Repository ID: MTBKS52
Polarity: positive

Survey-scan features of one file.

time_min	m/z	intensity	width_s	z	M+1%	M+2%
16.18	586.535	3.1e1	18	-	-	-
16.18	539.532	3.0e1	7	-	-	-
16.18	339.356	2.7e1	8	-	-	-
16.18	182.193	2.3e1	14	-	-	-
16.18	240.236	2.0e1	4	-	-	-
16.18	728.691	1.9e1	7	-	-	-
16.18	639.665	1.8e1	5	-	-	-
16.18	284.302	1.4e1	6	-	-	-
16.18	384.358	1.4e1	6	-	-	-
16.18	184.163	1.0e1	3	-	-	-
16.19	636.645	5.4e1	8	-	-	-
16.19	616.591	4.4e1	7	-	-	-
16.19	642.598	3.2e1	4	-	-	-
16.19	742.733	1.3e1	4	-	-	-
16.19	651.659	2.7e1	3	-	-	-
16.19	506.478	2.6e1	13	-	-	-
16.19	598.638	2.4e1	7	-	-	-
16.19	533.494	1.7e1	10	-	-	-
16.20	541.543	2.6e1	5	-	-	-
16.20	560.512	2.5e1	3	-	-	-
16.20	539.551	2.3e1	5	-	-	-
16.20	145.957	1.7e1	8	-	-	-
16.20	170.101	1.5e1	3	-	-	-
16.21	692.687	3.5e1	8	-	-	-
16.21	595.603	3.4e1	9	-	-	-
16.21	559.491	2.0e1	5	-	-	-
16.21	491.443	1.4e1	7	-	-	-
16.21	112.086	1.3e1	5	-	-	-
16.21	391.296	1.2e1	7	-	-	-
16.21	499.514	9.1e0	5	-	-	-
16.22	625.644	2.6e1	5	-	-	-
16.22	551.536	2.6e1	6	-	-	-
16.22	406.334	2.6e1	10	-	-	-
16.23	562.534	5.1e1	7	-	-	-
16.23	551.545	4.0e1	5	-	-	-
16.23	575.533	3.2e1	9	-	-	-
16.23	589.558	3.0e1	10	-	-	-
16.23	704.706	2.9e1	6	-	-	-
16.23	182.964	2.8e1	5	-	-	-
16.23	598.624	2.7e1	7	-	-	-
16.23	102.074	9.0e0	5	-	-	-
16.24	556.576	2.5e1	8	-	-	-
16.24	542.554	2.1e1	5	-	-	-
16.24	642.606	3.3e1	7	-	-	-
16.24	561.513	2.9e1	6	-	-	-
16.24	103.960	2.7e1	9	-	-	-
16.24	547.507	1.9e1	6	-	-	-
16.24	493.442	1.6e1	5	-	-	-
16.24	102.093	1.6e1	5	-	-	-
16.25	678.687	4.6e1	4	-	-	-
16.25	540.548	3.6e1	4	-	-	-
16.25	548.522	3.6e1	8	-	-	-
16.25	549.518	2.7e1	6	-	-	-
16.25	617.573	2.4e1	4	-	-	-
16.25	494.475	2.3e1	4	-	-	-
16.25	484.498	2.0e1	11	-	-	-
16.25	669.607	2.0e1	3	-	-	-
16.25	112.089	1.8e1	4	-	-	-
16.26	604.586	5.4e1	16	-	-	-
16.26	646.635	4.7e1	11	-	-	-
16.26	658.627	3.9e1	6	-	-	-
16.26	605.576	3.8e1	5	-	-	-
16.26	674.660	3.4e1	5	-	-	-
16.26	563.535	3.3e1	13	-	-	-
16.26	676.680	3.3e1	4	-	-	-
16.26	243.890	3.1e1	10	-	-	-
16.26	643.219	2.7e1	3	-	-	-
16.26	679.702	2.6e1	5	-	-	-
16.26	149.028	1.5e1	5	-	-	-
16.26	732.738	1.4e1	4	-	-	-
16.27	622.621	5.7e1	9	-	-	-
16.27	634.636	5.4e1	9	-	-	-
16.27	524.518	3.5e1	3	-	-	-
16.27	470.467	1.4e1	4	-	-	-
16.28	664.668	4.9e1	5	-	-	-
16.28	512.516	3.2e1	4	-	-	-
16.28	113.017	1.3e1	6	-	-	-
16.29	618.593	5.5e1	11	-	-	-
16.29	609.617	3.8e1	10	-	-	-
16.29	560.512	2.7e1	4	-	-	-
16.29	182.970	2.3e1	6	-	-	-
16.29	533.480	2.1e1	4	-	-	-
16.29	927.257	1.8e1	8	-	-	-
16.29	528.551	1.8e1	8	-	-	-
16.29	105.955	1.5e1	8	-	-	-
16.29	170.105	1.5e1	7	-	-	-
16.29	112.519	1.2e1	9	-	-	-
16.30	579.563	5.3e1	7	-	-	-
16.30	632.608	5.1e1	6	-	-	-
16.30	610.626	5.1e1	7	-	-	-
16.30	624.640	4.3e1	4	-	-	-
16.30	686.655	2.9e1	8	-	-	-
16.30	572.526	2.2e1	5	-	-	-
16.30	217.109	2.1e1	5	-	-	-
16.30	250.178	1.6e1	5	-	-	-
16.30	603.559	3.9e1	8	-	-	-
16.30	680.705	2.2e1	5	-	-	-
16.30	705.693	2.0e1	3	-	-	-
16.30	223.998	1.6e1	2	-	-	-
16.30	653.691	1.6e1	3	-	-	-
16.30	527.554	1.5e1	3	-	-	-
16.30	557.604	1.1e1	3	-	-	-
16.30	659.520	9.7e0	5	-	-	-
16.31	656.606	3.7e1	10	-	-	-
16.31	522.506	3.1e1	2	-	-	-
16.31	551.524	2.9e1	5	-	-	-
16.31	141.962	1.5e1	5	-	-	-
16.31	301.145	9.1e0	4	-	-	-
16.32	648.650	4.6e1	6	-	-	-
16.32	524.525	3.5e1	8	-	-	-
16.32	633.612	3.1e1	7	-	-	-
16.32	520.502	2.5e1	6	-	-	-
16.32	682.613	2.2e1	3	-	-	-
16.32	215.137	1.2e1	7	-	-	-
16.33	568.585	5.6e1	18	-	-	-
16.33	146.983	4.6e1	14	-	-	-
16.33	660.641	3.7e1	10	-	-	-
16.33	666.686	2.6e1	4	-	-	-
16.33	629.577	2.5e1	7	-	-	-
16.33	111.523	2.0e1	8	-	-	-
16.33	507.285	1.8e1	8	-	-	-
16.33	310.316	1.7e1	5	-	-	-
16.33	149.939	1.0e1	2	-	-	-
16.34	550.533	4.9e1	9	-	-	-
16.34	102.087	2.4e1	5	-	-	-
16.34	730.719	2.3e1	9	-	-	-
16.34	182.963	2.2e1	5	-	-	-
16.34	436.358	9.1e0	5	-	-	-
16.35	602.570	3.9e1	9	-	-	-
16.35	526.541	3.8e1	9	-	-	-
16.35	599.517	2.0e1	4	-	-	-
16.35	495.451	1.8e1	3	-	-	-
16.35	186.986	1.5e1	2	-	-	-
16.35	637.655	3.5e1	9	-	-	-
16.35	692.703	2.6e1	7	-	-	-
16.35	319.307	1.0e1	5	-	-	-
16.36	632.619	4.3e1	4	-	-	-
16.36	616.585	4.2e1	4	1	61	-
16.36	678.679	4.1e1	8	-	-	-
16.36	674.649	3.2e1	9	-	-	-
16.36	185.119	1.4e1	4	-	-	-
16.36	733.744	1.2e1	4	-	-	-
16.37	595.601	5.0e1	7	-	-	-
16.37	676.677	3.6e1	9	-	-	-
16.37	567.557	3.4e1	6	-	-	-
16.37	548.520	3.2e1	6	-	-	-
16.37	519.460	2.2e1	2	-	-	-
16.37	157.086	9.9e0	5	-	-	-
16.37	481.467	9.1e0	4	-	-	-
16.38	650.651	5.2e1	4	-	-	-
16.38	508.486	2.5e1	6	-	-	-
16.38	584.611	2.3e1	2	-	-	-
16.38	657.627	2.0e1	5	-	-	-
16.38	543.472	1.7e1	7	-	-	-
16.38	557.477	1.4e1	5	-	-	-
16.38	149.025	1.2e1	7	-	-	-
16.39	646.626	5.3e1	17	-	-	-
16.39	522.508	4.2e1	5	-	-	-
16.39	553.548	3.2e1	5	-	-	-
16.39	136.025	3.0e1	25	-	-	-
16.39	535.500	2.8e1	14	-	-	-
16.39	559.502	2.3e1	4	-	-	-
16.39	215.132	1.4e1	11	-	-	-
16.39	113.016	1.0e1	6	-	-	-
16.40	608.608	5.4e1	2	-	-	-
16.40	632.606	5.3e1	5	-	-	-
16.40	146.985	4.5e1	18	-	-	-
16.40	664.676	4.4e1	7	-	-	-
16.40	609.614	4.0e1	7	-	-	-
16.40	603.574	3.0e1	5	-	-	-
16.40	547.493	2.3e1	4	-	-	-
16.40	611.512	9.1e0	6	-	-	-
16.41	662.657	4.7e1	7	-	-	-
16.41	576.546	4.6e1	8	-	-	-
16.41	607.594	4.3e1	15	-	-	-
16.41	621.616	4.1e1	10	-	-	-
16.41	537.528	2.4e1	11	-	-	-
16.41	696.667	2.3e1	5	-	-	-
16.41	716.699	2.2e1	7	-	-	-
16.41	526.426	1.5e1	3	-	-	-
16.41	124.090	1.2e1	10	-	-	-
16.41	538.534	3.9e1	5	-	-	-
16.41	630.595	3.8e1	3	-	-	-
16.41	577.551	3.6e1	12	-	-	-
16.41	600.546	2.7e1	9	-	-	-
16.41	708.368	1.6e1	5	-	-	-
16.41	301.166	1.6e1	5	-	-	-
16.42	721.384	4.4e1	4	-	-	-
16.42	644.613	3.5e1	4	-	-	-
16.42	666.391	3.4e1	3	-	-	-
16.42	680.691	2.8e1	3	-	-	-
16.42	525.509	1.9e1	4	-	-	-
16.42	506.468	1.7e1	3	-	-	-
16.42	509.471	1.5e1	5	-	-	-
16.42	715.193	1.1e1	4	-	-	-
16.42	449.383	9.1e0	5	-	-	-
16.43	639.213	1.7e1	2	-	-	-
16.43	147.934	1.2e1	5	-	-	-
16.44	596.617	4.8e1	8	-	-	-
16.44	702.681	2.4e1	3	-	-	-
16.44	537.517	2.0e1	5	-	-	-
16.44	112.085	1.5e1	5	-	-	-
16.45	564.544	5.2e1	6	-	-	-
16.45	619.594	3.7e1	10	-	-	-
16.45	139.992	3.0e1	4	-	-	-
16.45	677.669	3.0e1	8	-	-	-
16.45	182.192	3.0e1	19	-	-	-
16.45	525.520	2.3e1	6	-	-	-
16.45	529.443	1.9e1	6	-	-	-
16.45	533.478	1.8e1	8	-	-	-
16.45	626.210	1.7e1	4	-	-	-
16.45	726.707	1.5e1	5	-	-	-
16.45	223.993	1.1e1	4	-	-	-
16.46	338.348	4.6e1	5	-	-	-
16.46	624.209	3.8e1	10	-	-	-
16.46	579.560	3.7e1	10	-	-	-
16.46	640.580	2.5e1	2	-	-	-
16.46	505.451	1.1e1	6	-	-	-
16.46	605.586	5.1e1	7	-	-	-
16.46	526.533	4.3e1	4	1	31	-
16.46	638.234	2.9e1	4	-	-	-
16.46	591.556	2.9e1	5	-	-	-
16.46	623.632	2.8e1	4	-	-	-
16.46	158.968	1.8e1	8	-	-	-
16.46	570.615	1.7e1	4	-	-	-
16.47	648.632	5.0e1	4	-	-	-
16.47	603.568	3.7e1	4	-	-	-
16.47	615.544	2.7e1	6	-	-	-
16.47	406.343	2.6e1	5	-	-	-
16.47	684.640	1.9e1	4	-	-	-
16.47	129.990	1.1e1	12	-	-	-
16.47	142.989	9.1e0	4	-	-	-
16.48	574.527	3.8e1	8	-	-	-
16.48	554.558	3.4e1	7	-	-	-
16.48	633.605	2.2e1	6	-	-	-
16.48	665.690	2.0e1	4	-	-	-
16.48	654.616	2.0e1	5	-	-	-
16.48	171.151	1.0e1	5	-	-	-
16.48	614.189	9.3e0	5	-	-	-
16.48	758.760	8.5e0	4	-	-	-
16.49	612.192	5.0e1	9	-	-	-
16.49	552.557	4.8e1	9	-	-	-
16.49	102.129	4.0e1	18	-	-	-
16.49	614.578	2.5e1	5	-	-	-
16.50	634.628	5.1e1	24	-	-	-
16.50	645.626	2.4e1	12	-	-	-
16.50	145.964	1.2e1	5	-	-	-
16.50	112.520	9.1e0	4	-	-	-
16.51	582.588	4.8e1	5	-	-	-
16.51	588.549	4.3e1	10	-	-	-
16.51	616.576	4.1e1	18	-	-	-
16.51	540.550	3.6e1	16	-	-	-
16.51	102.073	1.5e1	3	-	-	-
16.51	705.508	1.3e1	3	-	-	-
16.52	630.599	3.7e1	3	-	-	-
16.52	496.487	1.9e1	6	-	-	-
16.52	575.422	1.2e1	4	-	-	-
16.52	576.556	4.1e1	5	-	-	-
16.52	103.958	3.0e1	21	-	-	-
16.52	649.653	3.0e1	16	-	-	-
16.52	714.685	1.7e1	4	-	-	-
16.52	679.725	1.4e1	4	-	-	-
16.52	517.453	1.3e1	4	-	-	-
16.52	142.107	1.0e1	5	-	-	-
16.53	636.646	5.0e1	7	-	-	-
16.53	609.607	3.2e1	4	-	-	-
16.53	143.961	2.6e1	11	-	-	-
16.53	546.501	2.2e1	5	-	-	-
16.53	531.460	2.0e1	7	-	-	-
16.53	717.724	1.7e1	5	-	-	-
16.53	511.509	1.6e1	3	-	-	-
16.53	638.219	1.5e1	3	-	-	-
16.53	182.969	1.2e1	5	-	-	-
16.54	658.624	3.7e1	7	-	-	-
16.54	339.343	1.6e1	6	-	-	-
16.54	453.809	1.4e1	5	-	-	-
16.54	484.493	1.2e1	11	-	-	-
16.54	485.387	1.1e1	8	-	-	-
16.55	566.574	4.6e1	4	-	-	-
16.55	338.353	4.0e1	4	-	-	-
16.55	102.131	3.7e1	6	-	-	-
16.55	508.488	1.9e1	5	-	-	-
16.55	507.467	1.7e1	5	-	-	-
16.55	505.449	1.3e1	6	-	-	-
16.55	528.453	9.1e0	3	-	-	-
16.56	582.604	5.0e1	10	-	-	-
16.56	644.603	4.6e1	13	-	-	-
16.56	338.346	4.3e1	9	-	-	-
16.56	554.567	3.8e1	7	-	-	-
16.56	602.565	3.4e1	6	-	-	-
16.56	182.196	2.8e1	3	-	-	-
16.56	674.657	2.8e1	3	-	-	-
16.56	690.671	2.7e1	5	-	-	-
16.56	656.625	2.5e1	5	-	-	-
16.56	587.534	2.5e1	4	-	-	-
16.56	537.506	2.3e1	5	-	-	-
16.56	171.153	1.5e1	8	-	-	-
16.56	543.459	1.1e1	4	-	-	-
16.56	718.632	1.1e1	6	-	-	-
16.57	538.533	4.4e1	4	-	-	-
16.57	614.554	3.8e1	3	-	-	-
16.57	522.500	3.0e1	7	-	-	-
16.57	667.681	2.7e1	6	-	-	-
16.57	584.621	1.9e1	5	-	-	-
16.57	111.524	1.1e1	3	-	-	-
16.57	662.654	5.0e1	4	-	-	-
16.57	593.578	4.4e1	11	-	-	-
16.57	536.516	4.0e1	6	-	-	-
16.57	609.624	3.3e1	4	-	-	-
16.57	603.567	3.0e1	3	-	-	-
16.57	548.512	3.0e1	3	-	-	-
16.57	467.436	1.0e1	7	-	-	-
16.58	576.547	4.9e1	23	-	-	-
16.58	575.537	3.9e1	5	-	-	-
16.58	617.589	3.0e1	6	-	-	-
16.58	406.337	2.8e1	7	-	-	-
16.58	635.630	2.8e1	9	-	-	-
16.58	601.538	2.5e1	6	-	-	-
16.58	599.531	2.1e1	4	-	-	-
16.58	559.514	2.1e1	4	-	-	-
16.58	651.680	2.0e1	5	-	-	-
16.58	112.090	2.0e1	9	-	-	-
16.58	732.716	1.8e1	7	-	-	-
16.59	610.181	3.0e1	5	-	-	-
16.59	601.553	2.6e1	8	-	-	-
16.59	615.556	2.4e1	8	-	-	-
16.59	718.716	2.1e1	5	-	-	-
16.59	730.715	1.8e1	8	-	-	-
16.59	570.490	1.6e1	4	-	-	-
16.59	555.580	1.3e1	5	-	-	-
16.59	443.349	1.3e1	4	-	-	-
16.60	636.645	5.0e1	3	-	-	-
16.60	618.598	4.7e1	8	-	-	-
16.60	624.645	4.1e1	7	-	-	-
16.60	623.629	3.0e1	5	-	-	-
16.60	103.961	2.6e1	5	-	-	-
16.61	534.501	2.4e1	7	-	-	-
16.61	673.634	2.2e1	6	-	-	-
16.61	645.630	2.0e1	6	-	-	-
16.61	215.132	1.7e1	3	-	-	-
16.62	621.622	3.6e1	7	-	-	-
16.62	581.583	3.5e1	7	-	-	-
16.62	619.589	3.4e1	7	-	-	-
16.62	686.655	3.0e1	8	-	-	-
16.62	656.605	2.2e1	4	-	-	-
16.62	716.676	2.0e1	5	-	-	-
16.62	682.599	1.4e1	4	-	-	-
16.62	514.539	1.3e1	4	-	-	-
16.62	464.429	9.1e0	5	-	-	-
16.62	578.569	5.2e1	4	-	-	-
16.62	590.564	3.9e1	4	-	-	-
16.62	579.571	3.3e1	6	-	-	-
16.62	139.990	2.3e1	7	-	-	-
16.62	518.465	1.6e1	8	-	-	-
16.62	721.578	1.4e1	7	-	-	-
16.63	650.655	5.3e1	5	-	-	-
16.63	565.536	2.9e1	5	-	-	-
16.63	702.693	2.7e1	5	-	-	-
16.63	570.473	2.4e1	4	-	-	-
16.63	250.184	1.9e1	4	-	-	-
16.63	539.546	1.9e1	6	-	-	-
16.64	552.546	4.3e1	8	-	-	-
16.64	273.172	3.6e1	8	-	-	-
16.64	548.519	3.4e1	4	-	-	-
16.64	523.506	2.2e1	8	-	-	-
16.64	487.380	2.0e1	3	-	-	-
16.64	533.494	1.8e1	4	-	-	-
16.64	521.498	1.5e1	3	-	-	-
16.64	157.090	1.2e1	4	-	-	-
16.65	157.087	1.4e1	7	-	-	-
16.65	707.510	8.5e0	3	-	-	-
16.66	557.514	2.5e1	5	-	-	-
16.66	661.648	2.1e1	11	-	-	-
16.66	627.547	1.7e1	4	-	-	-
16.66	639.683	1.4e1	3	-	-	-
16.66	113.137	1.3e1	4	-	-	-
16.67	596.612	4.5e1	12	-	-	-
16.67	167.038	4.4e1	4	-	-	-
16.67	600.551	2.1e1	5	-	-	-
16.67	583.497	1.9e1	5	-	-	-
16.68	182.196	3.3e1	5	-	-	-
16.68	586.529	3.0e1	7	-	-	-
16.68	687.656	1.8e1	4	-	-	-
16.68	525.529	1.7e1	8	-	-	-
16.68	371.330	5.4e1	5	-	-	-
16.68	583.588	2.3e1	7	-	-	-
16.68	498.504	1.9e1	5	-	-	-
16.68	490.440	1.1e1	7	-	-	-
16.68	513.521	9.1e0	4	-	-	-
16.69	371.322	5.7e1	4	-	-	-
16.69	568.578	4.5e1	4	-	-	-
16.69	660.645	3.4e1	7	-	-	-
16.69	565.556	3.1e1	4	-	-	-
16.69	508.488	2.1e1	5	-	-	-
16.69	143.966	1.9e1	5	-	-	-
16.69	712.678	1.1e1	5	-	-	-
16.70	603.548	3.1e1	5	-	-	-
16.70	647.636	2.5e1	6	-	-	-
16.70	493.455	1.9e1	2	-	-	-
16.70	147.934	8.8e0	4	-	-	-
